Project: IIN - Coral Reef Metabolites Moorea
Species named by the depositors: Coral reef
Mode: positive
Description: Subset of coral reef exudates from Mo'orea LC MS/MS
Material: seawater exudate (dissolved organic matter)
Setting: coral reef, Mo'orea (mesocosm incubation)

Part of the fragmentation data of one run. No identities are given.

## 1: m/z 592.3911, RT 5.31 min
mz,intensity
81.070,11
87.044,21
89.060,100
99.044,4
99.081,36
107.070,6
131.070,5
133.086,61
143.107,4
177.112,16
187.133,17
371.229,6
447.350,6
575.365,23

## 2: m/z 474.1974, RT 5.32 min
mz,intensity
283.097,50
287.091,50
301.107,68
319.118,50
329.102,66
333.134,54
343.118,48
347.113,71
361.128,87
365.123,49
379.141,89
389.122,58
393.159,70
407.134,100
421.147,52
425.146,52
439.161,79
447.347,48

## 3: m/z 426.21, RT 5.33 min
mz,intensity
204.102,9
278.139,12
285.112,7
331.118,8
345.134,9
349.129,6
352.177,15
359.113,6
363.144,8
373.123,6
373.169,6
377.120,6
391.139,15
391.178,7
394.149,7
408.166,5
409.145,12
426.213,100

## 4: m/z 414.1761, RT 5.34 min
mz,intensity
117.055,74
231.102,36
273.113,42
287.128,37
291.123,36
301.107,46
301.143,37
319.118,66
333.133,59
337.129,35
347.113,53
351.145,47
361.128,45
361.166,42
365.124,60
379.139,100
379.178,48
397.147,54

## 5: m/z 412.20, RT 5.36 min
mz,intensity
271.133,33
299.128,42
313.144,39
317.139,52
331.118,32
331.155,63
345.134,35
349.166,42
359.149,74
362.125,36
363.104,32
363.148,38
377.122,53
377.161,100
380.130,42
395.134,53
395.179,59
412.203,40

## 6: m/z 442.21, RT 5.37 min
mz,intensity
287.128,49
301.107,58
315.122,66
319.118,50
329.102,58
329.139,73
347.113,65
347.150,66
361.128,62
361.165,60
375.107,63
375.145,54
379.136,58
389.164,85
393.111,67
407.133,87
407.179,100
425.134,65

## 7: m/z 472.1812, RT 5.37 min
mz,intensity
285.112,67
299.128,67
313.143,67
327.123,64
331.118,73
345.099,60
359.112,75
359.150,100
377.120,97
391.137,65
405.109,79
405.156,71
409.146,68
419.179,71
423.123,64
437.131,72
437.195,64
447.348,61

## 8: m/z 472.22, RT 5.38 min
mz,intensity
271.098,59
299.129,62
331.119,80
341.140,58
359.111,76
359.151,75
377.120,100
377.169,54
387.149,60
391.136,73
391.184,57
405.111,80
405.166,52
409.146,54
419.178,76
423.120,59
437.145,94
447.347,54

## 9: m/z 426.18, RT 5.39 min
mz,intensity
179.143,43
285.112,50
303.123,40
313.107,47
313.143,44
331.118,63
345.134,48
345.168,42
348.146,39
359.112,46
363.145,56
373.128,53
373.166,58
377.120,61
391.139,100
391.177,68
394.150,63
409.146,97

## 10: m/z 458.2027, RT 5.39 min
mz,intensity
89.060,100
117.055,55
127.076,58
133.086,74
239.149,53
299.128,52
317.138,47
331.118,45
345.134,80
363.107,45
363.145,64
373.129,52
377.163,57
391.142,62
405.155,66
409.153,73
423.171,98
447.348,43

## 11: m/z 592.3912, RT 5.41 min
mz,intensity
81.070,13
87.044,17
89.060,100
99.081,26
131.071,4
133.086,82
143.107,21
151.097,4
177.112,20
187.133,12
195.123,5
231.159,7
239.149,4
575.364,10

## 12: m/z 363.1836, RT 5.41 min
mz,intensity
113.060,84
135.048,64
161.063,6
257.092,6
299.100,4
331.129,10
363.188,100

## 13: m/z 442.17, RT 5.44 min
mz,intensity
301.107,55
301.143,53
315.123,50
329.102,58
329.139,70
347.112,59
347.150,60
357.134,50
361.128,64
361.165,56
375.103,51
375.147,56
379.136,60
389.163,88
393.165,48
407.133,100
407.171,97
425.133,58

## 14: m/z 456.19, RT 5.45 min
mz,intensity
269.117,41
273.112,43
287.129,44
301.107,50
315.122,58
329.139,41
333.134,43
343.118,61
361.129,92
371.109,42
375.143,58
389.120,66
393.156,63
403.131,58
403.187,42
407.130,75
421.145,100
439.157,48

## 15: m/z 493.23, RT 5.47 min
mz,intensity
95.049,9
107.086,9
109.065,9
119.086,11
121.064,9
123.080,7
145.101,8
161.096,8
163.075,7
173.096,10
175.112,8
201.092,8
415.143,12
447.346,13
461.149,11
461.200,11
475.169,11
493.226,100

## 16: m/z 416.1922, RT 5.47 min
mz,intensity
89.060,46
133.086,57
243.101,45
261.114,46
275.129,54
285.114,41
289.108,54
303.124,78
307.119,43
321.098,45
321.135,82
331.119,51
335.151,58
349.131,85
353.162,47
363.146,64
367.141,68
381.157,100

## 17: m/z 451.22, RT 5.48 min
mz,intensity
115.076,100
129.018,18
157.013,6
183.066,12
211.060,6
229.069,5
285.112,5
419.131,6
419.190,7
433.203,5
447.347,5

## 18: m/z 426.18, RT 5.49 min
mz,intensity
129.018,41
243.102,43
303.123,38
313.106,41
313.143,39
327.159,39
331.118,58
331.155,39
345.133,50
359.111,43
363.144,63
373.166,50
377.121,52
391.139,100
391.177,65
394.149,57
409.143,83
426.174,63

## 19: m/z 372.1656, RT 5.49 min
mz,intensity
117.055,31
217.086,30
231.102,38
245.118,28
259.098,39
263.128,29
277.107,62
291.123,43
295.118,38
305.102,48
309.133,52
319.118,32
319.154,34
323.113,57
337.128,100
337.165,40
340.139,45
355.139,59

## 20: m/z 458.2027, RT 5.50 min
mz,intensity
87.044,51
99.044,47
117.055,93
285.112,52
299.128,53
303.122,48
317.139,46
331.118,56
345.134,74
363.107,45
363.145,68
373.129,44
377.122,45
377.161,50
391.141,86
405.153,63
409.154,62
423.171,100

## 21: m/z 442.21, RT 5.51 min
mz,intensity
287.128,49
301.107,51
301.143,50
315.123,46
329.138,73
343.155,47
347.113,72
347.150,67
357.134,48
361.165,64
365.121,49
375.106,53
375.145,76
379.137,49
389.162,83
393.112,58
407.133,90
407.171,100

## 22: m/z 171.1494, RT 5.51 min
mz,intensity
83.086,14
89.071,84
171.149,100

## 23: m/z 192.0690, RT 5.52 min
mz,intensity
106.032,18
119.049,8
160.043,100
192.069,9

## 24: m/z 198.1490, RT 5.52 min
mz,intensity
109.101,4
110.097,7
124.076,3
136.022,8
138.091,15
151.009,3
152.144,19
170.118,8
179.994,8
180.111,3
180.139,62
198.149,100

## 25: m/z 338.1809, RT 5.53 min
mz,intensity
101.060,80
129.018,100
147.029,8
185.081,84
203.092,37

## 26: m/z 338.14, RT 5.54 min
mz,intensity
99.044,5
101.060,77
129.018,100
147.029,7
185.081,89
203.092,39
306.133,5
321.134,4

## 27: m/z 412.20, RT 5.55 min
mz,intensity
243.103,29
271.133,36
299.128,45
303.123,31
313.143,34
317.139,49
331.154,56
334.130,32
345.134,49
349.128,36
349.166,40
359.149,49
363.146,41
377.122,39
377.160,100
380.130,38
395.133,36
395.176,72

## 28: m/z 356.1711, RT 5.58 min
mz,intensity
130.065,20
146.096,8
176.071,11
190.086,21
204.102,7
232.096,7
261.112,9
264.123,9
275.128,9
279.123,7
289.108,8
293.138,9
303.123,7
307.118,9
321.133,23
324.144,58
339.144,18
356.168,100

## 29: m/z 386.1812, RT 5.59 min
mz,intensity
203.106,27
217.123,23
231.102,34
245.118,43
259.097,27
259.133,23
263.128,23
273.113,43
287.128,25
291.123,55
305.139,46
309.134,30
319.118,47
323.149,47
333.133,42
337.129,56
351.144,100
369.155,66

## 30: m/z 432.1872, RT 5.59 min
mz,intensity
217.086,45
231.102,52
259.097,65
277.107,71
287.092,47
291.123,58
301.107,43
305.102,62
319.118,86
323.112,53
337.128,100
347.112,51
351.144,61
355.139,45
365.123,93
379.136,52
383.133,87
397.149,75

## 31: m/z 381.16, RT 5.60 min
mz,intensity
173.096,30
187.112,31
199.112,31
201.091,35
215.107,50
229.122,38
243.102,47
257.117,56
271.131,33
285.112,40
303.123,55
317.141,36
331.119,41
335.150,33
345.133,36
349.135,58
363.142,39
381.155,100

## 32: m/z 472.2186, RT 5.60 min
mz,intensity
87.044,62
99.044,81
331.118,77
341.139,64
345.134,69
359.112,84
359.150,81
377.121,100
377.165,65
387.144,93
391.135,62
405.109,88
405.156,82
419.175,99
423.128,70
437.141,77
437.184,69
447.348,67

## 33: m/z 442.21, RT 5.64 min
mz,intensity
241.123,46
269.117,52
287.128,53
319.118,47
329.139,72
347.113,75
347.150,73
357.134,51
361.128,61
361.166,46
375.145,86
379.136,49
389.161,72
393.110,55
393.163,58
407.132,76
407.178,100
425.142,45

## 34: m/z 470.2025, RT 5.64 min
mz,intensity
227.107,34
269.118,42
283.133,36
297.113,36
311.128,43
315.123,40
329.139,64
357.134,74
361.128,40
375.147,66
385.127,39
389.160,59
403.139,67
417.151,62
421.153,63
435.166,100
447.345,34
453.183,33

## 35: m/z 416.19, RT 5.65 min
mz,intensity
215.107,43
243.102,46
261.112,54
271.097,44
275.128,48
289.107,53
303.123,79
307.117,44
321.134,83
331.118,55
335.149,61
339.144,44
349.129,89
353.160,45
363.144,61
367.140,83
381.155,100
399.169,41

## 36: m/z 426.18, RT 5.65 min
mz,intensity
285.112,52
299.127,46
303.123,42
313.143,43
331.117,62
331.155,45
345.134,52
345.169,46
349.130,44
363.144,65
373.166,61
377.120,68
391.138,100
391.176,89
394.149,59
408.167,42
409.143,88
409.189,50

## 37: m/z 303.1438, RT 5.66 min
mz,intensity
129.018,100
139.003,10
147.029,6
157.013,23
183.066,13
185.081,47
203.091,9
285.133,4

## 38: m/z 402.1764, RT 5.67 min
mz,intensity
219.102,48
247.096,63
261.113,60
275.092,45
279.123,48
285.010,49
289.107,69
293.102,52
307.118,94
321.134,57
325.129,51
335.113,90
339.144,70
349.128,51
353.124,85
367.139,100
367.177,46
385.147,57

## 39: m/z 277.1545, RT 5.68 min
mz,intensity
96.081,4
124.076,48
136.076,13
214.123,100
232.133,25
259.145,24
260.128,13
277.155,64

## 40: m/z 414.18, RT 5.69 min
mz,intensity
89.060,48
259.096,49
273.112,48
287.128,45
301.107,63
301.143,54
319.118,85
319.154,48
333.133,60
337.129,55
347.113,74
351.144,71
361.128,46
361.166,58
365.124,80
379.139,100
379.176,71
397.146,68

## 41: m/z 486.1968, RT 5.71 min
mz,intensity
285.112,54
313.107,79
327.123,54
331.118,63
345.134,58
355.119,51
359.113,86
373.126,86
391.137,89
401.123,52
401.160,51
405.156,54
419.128,95
423.168,60
433.138,72
437.145,100
447.347,63
451.156,99

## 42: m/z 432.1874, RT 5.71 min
mz,intensity
217.086,43
231.102,47
249.112,40
259.096,62
277.107,55
287.091,48
291.123,52
305.102,58
319.118,68
323.113,49
333.096,46
337.128,100
347.112,48
351.145,52
365.123,100
379.136,46
383.132,73
397.148,79

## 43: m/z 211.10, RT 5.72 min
mz,intensity
105.034,64
149.060,100

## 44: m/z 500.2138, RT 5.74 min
mz,intensity
285.112,49
299.127,56
327.122,83
341.138,60
345.134,50
369.132,49
373.128,71
387.146,77
391.140,56
405.159,80
415.136,55
419.175,53
433.149,78
447.157,50
447.345,53
451.169,58
465.177,100
500.210,65

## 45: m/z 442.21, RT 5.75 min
mz,intensity
227.108,59
287.128,63
301.143,69
315.123,76
329.102,56
329.139,89
347.112,81
347.150,86
357.134,59
361.128,60
361.166,64
375.145,97
389.160,90
393.110,67
393.162,66
407.132,77
407.177,100
425.142,59

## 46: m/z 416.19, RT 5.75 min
mz,intensity
243.102,50
261.113,43
271.097,35
275.128,37
285.113,35
289.108,57
303.123,77
307.118,45
321.134,88
331.119,57
335.150,57
339.145,36
349.130,83
353.161,39
363.145,58
367.141,75
381.156,100
399.169,37

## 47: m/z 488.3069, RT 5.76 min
mz,intensity
81.070,10
87.044,9
89.060,53
99.081,31
117.055,100
133.086,45
143.107,15
177.112,11
187.133,6
239.149,7
287.128,4
343.118,5
375.146,5
393.160,5
403.137,4
421.153,5
447.347,5
471.280,17

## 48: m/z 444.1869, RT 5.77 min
mz,intensity
243.102,47
271.097,47
285.112,50
289.107,56
303.122,61
317.102,57
317.139,49
331.118,84
349.129,100
363.144,67
367.139,48
377.123,83
377.161,51
381.155,46
391.133,47
391.182,45
395.131,93
409.145,92

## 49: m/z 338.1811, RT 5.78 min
mz,intensity
129.018,100
139.003,21
147.029,32
157.013,60
175.024,7
185.081,49
203.091,23
213.076,10
231.087,16
249.097,13
306.134,8
321.133,6
321.169,6

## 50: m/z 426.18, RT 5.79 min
mz,intensity
99.044,100
299.128,42
313.107,48
313.143,45
331.117,53
331.155,42
345.133,44
345.171,45
359.112,46
359.150,52
363.144,68
373.167,53
377.123,55
391.138,85
391.177,69
394.148,56
409.141,70
409.189,51

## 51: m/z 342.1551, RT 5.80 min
mz,intensity
194.081,21
208.097,11
236.092,27
247.097,10
247.133,11
250.107,16
265.107,9
268.118,34
278.102,12
279.123,10
282.134,15
293.102,9
307.118,13
307.154,14
310.129,100
325.128,13
325.165,14
342.156,10

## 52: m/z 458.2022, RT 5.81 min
mz,intensity
87.044,42
117.055,45
285.113,59
299.128,47
303.124,60
313.108,45
317.139,58
331.118,64
345.134,98
349.129,46
363.145,83
373.127,59
377.162,53
381.158,46
391.140,94
405.151,55
409.153,82
423.167,100

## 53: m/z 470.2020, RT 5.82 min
mz,intensity
269.118,35
287.128,36
297.113,34
311.128,34
315.123,33
329.139,47
343.118,40
357.134,66
375.145,67
385.127,50
389.162,53
403.137,58
407.177,36
417.150,50
421.151,63
435.164,100
447.347,34
453.180,48

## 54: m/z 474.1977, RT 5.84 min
mz,intensity
273.112,40
287.091,39
301.107,55
319.118,100
329.102,46
333.133,47
347.113,56
361.128,52
365.123,91
375.105,38
379.140,77
389.167,40
393.157,41
407.131,78
421.141,40
425.142,66
439.158,59
447.348,44

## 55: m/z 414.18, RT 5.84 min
mz,intensity
259.096,47
273.112,56
287.091,46
301.107,60
301.143,60
319.118,86
319.154,46
333.133,63
333.170,55
337.128,50
347.112,65
347.150,48
351.144,64
361.165,65
365.123,100
379.138,91
379.176,82
397.145,78

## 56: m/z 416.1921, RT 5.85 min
mz,intensity
89.060,55
215.107,44
233.117,40
243.102,52
261.112,55
271.096,45
275.128,54
289.107,59
303.122,79
307.117,50
321.133,94
331.118,55
335.149,62
349.128,98
353.160,61
363.144,62
367.139,89
381.155,100

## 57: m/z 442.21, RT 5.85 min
mz,intensity
269.117,46
287.128,46
301.107,53
315.122,57
329.139,73
347.112,63
347.150,68
357.134,50
361.128,52
361.165,52
375.106,49
375.145,84
389.160,68
393.110,62
393.162,64
407.131,56
407.176,100
425.182,50

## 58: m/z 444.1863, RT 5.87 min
mz,intensity
117.055,48
271.097,60
289.107,68
303.122,61
317.102,54
331.117,78
331.154,51
335.113,53
349.129,87
359.150,45
363.144,60
367.139,46
377.123,91
377.161,43
381.154,48
395.132,87
409.144,100
427.156,47

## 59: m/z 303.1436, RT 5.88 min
mz,intensity
111.008,4
129.018,100
139.003,24
147.029,6
157.013,55
183.065,19
185.081,37
213.076,7
257.138,8
285.133,5

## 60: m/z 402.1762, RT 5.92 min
mz,intensity
219.102,43
247.097,67
261.112,57
275.092,55
279.123,50
289.107,57
293.102,55
307.118,95
317.139,43
321.134,52
325.128,66
335.113,84
339.144,64
349.165,43
353.124,100
367.138,94
367.176,43
385.147,43
